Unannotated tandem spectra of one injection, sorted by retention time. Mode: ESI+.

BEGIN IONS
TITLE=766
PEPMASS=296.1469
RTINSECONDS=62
57.075 11
59.052 28
69.037 11
87.047 11
97.035 11
101.064 11
105.073 11
109.107 11
109.935 6
113.882 6
117.072 11
119.138 6
123.062 6
129.079 6
133.091 6
136.066 11
137.071 6
138.131 6
140.017 6
140.183 6
143.846 6
145.947 6
146.058 11
149.030 17
150.081 100
222.788 11
258.234 17
276.289 17
END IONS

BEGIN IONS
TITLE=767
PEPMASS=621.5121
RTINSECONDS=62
89.064 17
165.148 9
180.938 9
183.914 9
184.076 43
185.075 9
187.124 9
190.090 9
219.220 17
232.836 9
233.871 9
236.935 9
237.222 9
239.255 17
241.995 9
258.880 9
262.133 9
262.955 9
268.920 9
275.244 9
277.124 9
317.927 17
377.013 17
416.086 17
423.312 17
438.120 17
439.993 17
621.512 100
END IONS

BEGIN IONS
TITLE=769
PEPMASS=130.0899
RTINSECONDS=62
41.038 2
53.038 1
68.054 1
70.066 100
77.039 20
103.054 16
128.052 3
END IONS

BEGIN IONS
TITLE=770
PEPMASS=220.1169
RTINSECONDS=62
42.034 12
52.012 12
53.038 12
55.043 12
69.046 12
70.065 59
70.936 12
72.084 23
76.025 12
77.039 12
78.987 12
84.035 12
86.086 12
88.868 12
91.892 12
103.056 12
106.066 12
114.083 12
117.072 12
118.067 12
130.068 35
146.075 23
147.070 23
157.082 100
158.090 23
167.061 35
185.084 69
203.094 59
END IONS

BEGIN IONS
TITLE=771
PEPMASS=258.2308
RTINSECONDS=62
55.058 5
69.072 5
70.066 100
73.031 5
84.085 10
86.098 8
91.056 13
100.114 8
105.071 10
109.084 3
115.053 3
117.073 17
119.086 5
123.046 3
129.073 5
130.071 3
131.067 3
133.066 3
138.009 3
142.075 3
143.085 5
144.084 24
145.110 3
148.057 3
157.081 5
201.160 5
226.088 5
240.243 5
END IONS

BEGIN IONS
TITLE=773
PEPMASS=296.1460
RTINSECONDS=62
41.039 9
43.020 9
59.050 17
69.034 13
87.046 25
89.062 9
98.060 9
115.043 4
117.075 4
121.154 4
121.906 4
122.028 4
123.041 4
125.144 4
125.888 4
129.089 4
129.919 4
135.092 4
136.063 4
136.893 4
137.002 4
139.942 4
141.005 4
149.030 67
150.085 100
171.063 9
226.984 9
262.146 9
END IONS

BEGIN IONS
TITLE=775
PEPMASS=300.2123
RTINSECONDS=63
41.039 2
43.021 2
45.035 46
55.058 2
56.052 6
57.071 7
58.027 2
67.056 5
69.072 8
70.066 2
71.087 2
73.064 2
79.060 2
81.070 7
82.069 2
83.087 7
85.109 2
86.063 2
89.061 100
93.074 2
95.090 4
97.102 2
107.091 4
133.089 38
177.117 2
252.277 9
264.278 9
282.288 18
END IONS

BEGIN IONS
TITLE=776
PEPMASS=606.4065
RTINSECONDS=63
89.057 50
184.076 100
202.144 25
256.173 25
261.832 25
263.087 25
264.287 25
265.184 25
282.285 50
310.053 25
315.111 25
317.195 25
320.083 25
320.231 25
331.065 25
331.904 50
334.339 25
335.249 25
335.372 25
337.336 25
340.988 25
341.401 25
342.350 25
418.796 50
465.382 50
522.199 50
555.867 50
600.251 50
END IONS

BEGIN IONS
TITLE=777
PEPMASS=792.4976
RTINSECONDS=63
44.052 1
86.097 2
125.001 2
130.089 1
171.125 1
184.078 78
186.082 1
266.274 1
317.358 1
351.406 1
356.304 2
367.331 1
464.334 1
480.325 1
591.162 1
649.542 6
650.541 3
651.563 100
673.783 1
694.381 1
737.546 1
765.480 2
774.594 1
775.587 1
790.144 1
END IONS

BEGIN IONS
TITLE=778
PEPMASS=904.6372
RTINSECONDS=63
100.042 17
184.076 33
187.087 8
212.118 17
217.051 8
217.208 8
220.950 8
221.222 8
221.877 8
222.942 8
224.925 8
225.176 8
225.872 8
226.845 8
228.749 8
301.818 17
447.720 17
583.855 17
614.901 17
650.530 17
651.567 100
701.268 17
792.580 79
826.942 17
849.655 25
874.640 17
886.643 17
887.623 17
END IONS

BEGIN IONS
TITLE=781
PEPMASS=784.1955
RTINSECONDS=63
86.098 1
88.080 1
125.004 1
184.080 100
185.080 5
186.085 2
256.275 2
274.286 16
END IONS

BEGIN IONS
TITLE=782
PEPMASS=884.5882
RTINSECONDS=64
156.846 2
184.078 67
185.080 3
262.066 2
301.154 2
385.287 3
401.935 2
438.181 2
465.537 1
471.456 1
472.317 1
474.852 1
478.522 1
479.796 2
480.837 1
623.875 2
688.984 2
714.759 2
741.455 2
780.519 2
783.620 4
784.619 100
786.813 2
824.717 2
825.569 3
848.549 2
867.597 2
881.925 2
END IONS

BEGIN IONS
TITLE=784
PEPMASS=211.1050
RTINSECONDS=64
53.030 2
56.968 2
59.052 2
71.064 2
91.059 2
100.111 1
101.057 1
106.017 1
108.922 1
109.107 1
110.069 2
110.942 1
120.025 1
121.156 1
122.066 1
123.071 1
124.030 1
125.100 1
126.029 1
129.914 1
134.065 1
134.867 1
137.089 2
167.075 2
184.101 5
194.081 7
196.123 2
211.104 100
END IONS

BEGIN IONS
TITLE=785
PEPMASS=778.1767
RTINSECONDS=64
86.099 1
184.080 100
637.545 3
719.497 1
776.151 1
END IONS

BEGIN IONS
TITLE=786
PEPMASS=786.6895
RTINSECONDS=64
86.098 1
184.080 100
185.084 1
778.573 2
END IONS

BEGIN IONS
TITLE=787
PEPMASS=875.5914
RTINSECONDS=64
184.080 22
786.636 100
END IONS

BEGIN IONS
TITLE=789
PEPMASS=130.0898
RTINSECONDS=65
43.055 1
68.050 1
70.067 100
77.039 3
103.059 3
END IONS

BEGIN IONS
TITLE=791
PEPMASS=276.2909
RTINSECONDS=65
41.039 1
43.054 1
55.054 1
57.071 3
58.075 2
70.067 7
71.086 3
84.082 4
85.103 1
86.099 2
88.077 11
89.080 4
90.083 1
91.055 5
100.115 1
102.094 2
105.071 3
106.090 6
107.092 3
108.092 3
117.072 2
230.250 2
256.272 9
258.281 6
274.284 100
276.287 38
END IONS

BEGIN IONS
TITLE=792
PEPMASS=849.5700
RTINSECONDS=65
73.931 10
107.089 10
157.804 5
166.065 5
184.082 100
185.086 15
188.127 5
188.903 5
196.036 5
196.972 5
197.134 5
198.207 5
199.160 5
258.234 10
276.299 15
302.928 5
304.027 5
309.951 5
318.850 10
383.684 5
395.307 5
413.184 10
447.803 5
708.618 10
776.547 10
822.531 10
831.629 15
832.525 10
END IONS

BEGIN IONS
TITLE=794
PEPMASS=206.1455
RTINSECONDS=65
43.022 12
45.020 4
47.017 4
55.057 8
56.018 8
57.073 12
58.066 53
59.052 8
67.056 16
69.078 8
74.026 74
76.076 100
84.048 16
85.068 20
93.059 8
95.053 24
96.083 8
102.058 16
103.079 8
106.040 8
113.068 8
122.069 12
124.083 8
130.066 8
133.964 8
134.099 8
170.123 20
188.138 8
END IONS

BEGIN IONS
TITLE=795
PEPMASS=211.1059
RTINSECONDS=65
41.913 2
55.056 2
57.072 2
59.051 2
60.054 2
67.056 2
70.064 2
90.944 1
92.049 1
94.056 1
95.099 1
95.905 1
100.127 1
105.071 1
107.070 1
117.072 1
118.073 1
119.063 1
121.057 1
122.064 1
150.062 2
152.075 2
158.081 2
167.072 2
184.091 8
194.083 12
195.083 3
211.102 100
END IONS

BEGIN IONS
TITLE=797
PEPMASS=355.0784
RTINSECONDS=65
73.045 4
83.090 4
88.078 9
142.182 2
143.070 4
143.181 2
146.109 2
147.085 2
151.999 2
153.007 6
153.113 2
155.132 2
156.018 4
159.058 2
164.020 2
169.071 4
197.065 14
231.094 4
256.104 4
257.103 6
261.030 100
270.291 4
273.105 9
274.112 9
275.069 4
288.303 24
307.714 4
355.080 29
END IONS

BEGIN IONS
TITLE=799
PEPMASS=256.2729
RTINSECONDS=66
45.035 100
57.074 3
60.080 5
69.077 3
70.066 5
87.046 3
88.074 3
89.062 77
95.091 3
102.095 3
102.853 2
105.074 2
107.075 2
108.088 2
109.054 2
111.055 2
112.045 3
115.056 2
119.038 2
120.097 2
123.060 2
127.843 2
131.990 2
133.091 12
138.098 2
143.078 2
145.054 2
177.111 3
END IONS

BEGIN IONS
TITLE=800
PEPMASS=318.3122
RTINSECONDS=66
41.038 1
42.036 1
43.055 2
44.051 1
45.033 1
57.071 3
70.068 4
71.087 2
73.918 1
81.074 1
84.081 1
85.106 1
86.101 1
88.078 19
89.064 1
102.092 9
113.062 1
114.083 1
123.060 1
126.120 1
132.107 1
147.080 1
148.098 1
256.275 100
274.284 2
282.269 5
300.301 11
318.310 80
END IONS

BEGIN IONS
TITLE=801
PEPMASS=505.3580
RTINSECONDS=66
70.066 24
130.089 100
133.899 5
146.903 5
153.935 5
163.185 5
167.090 5
171.994 5
172.210 5
172.941 5
176.924 5
178.121 5
183.118 5
184.059 5
190.023 5
193.033 5
197.067 5
197.849 5
198.021 5
199.130 5
200.188 5
207.257 5
209.043 5
256.272 19
318.313 24
376.287 19
378.676 10
488.034 10
END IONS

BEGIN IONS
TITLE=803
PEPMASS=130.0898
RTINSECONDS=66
43.057 2
68.050 2
70.067 100
77.040 3
103.057 2
END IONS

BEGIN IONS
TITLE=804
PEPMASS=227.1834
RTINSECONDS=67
46.028 5
55.053 10
57.082 5
68.049 5
69.072 14
70.065 100
71.052 10
73.069 5
77.040 10
79.055 14
80.058 5
81.071 5
82.055 5
83.085 10
83.928 5
84.069 5
93.069 5
95.095 5
96.083 61
97.066 5
100.117 5
103.059 10
107.051 10
108.080 5
113.111 14
114.094 50
130.071 14
209.177 10
END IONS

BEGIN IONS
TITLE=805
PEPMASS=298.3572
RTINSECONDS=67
43.058 7
55.057 7
56.051 14
57.069 7
59.056 14
60.044 7
67.052 14
69.073 21
70.067 7
74.063 7
77.042 7
79.058 14
81.070 14
83.088 7
87.045 7
91.052 7
93.078 7
95.087 14
105.074 14
106.049 7
109.095 7
114.056 7
119.095 14
122.061 7
136.064 77
266.031 14
280.272 21
298.356 100
END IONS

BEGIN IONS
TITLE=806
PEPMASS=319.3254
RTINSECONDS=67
70.066 15
88.078 20
89.080 10
107.870 5
108.906 5
114.076 5
115.084 5
118.151 5
123.058 10
132.982 5
139.001 5
148.087 5
149.093 5
154.876 5
155.873 5
157.054 25
163.946 5
165.880 5
170.082 5
171.127 10
175.147 5
188.096 5
188.223 10
189.225 5
202.090 5
256.275 28
257.279 100
301.303 20
END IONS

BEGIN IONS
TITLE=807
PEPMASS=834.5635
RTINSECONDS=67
184.080 100
185.082 2
END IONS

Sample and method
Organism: Homo sapiens
MS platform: ABI Sciex 6600 TripleTOF
Preparation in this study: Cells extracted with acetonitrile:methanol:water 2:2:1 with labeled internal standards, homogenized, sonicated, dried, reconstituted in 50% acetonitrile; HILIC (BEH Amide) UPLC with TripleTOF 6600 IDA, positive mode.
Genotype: YEATS8 knockdown
Material: breast cancer cells
Strain: MCF-7
Sample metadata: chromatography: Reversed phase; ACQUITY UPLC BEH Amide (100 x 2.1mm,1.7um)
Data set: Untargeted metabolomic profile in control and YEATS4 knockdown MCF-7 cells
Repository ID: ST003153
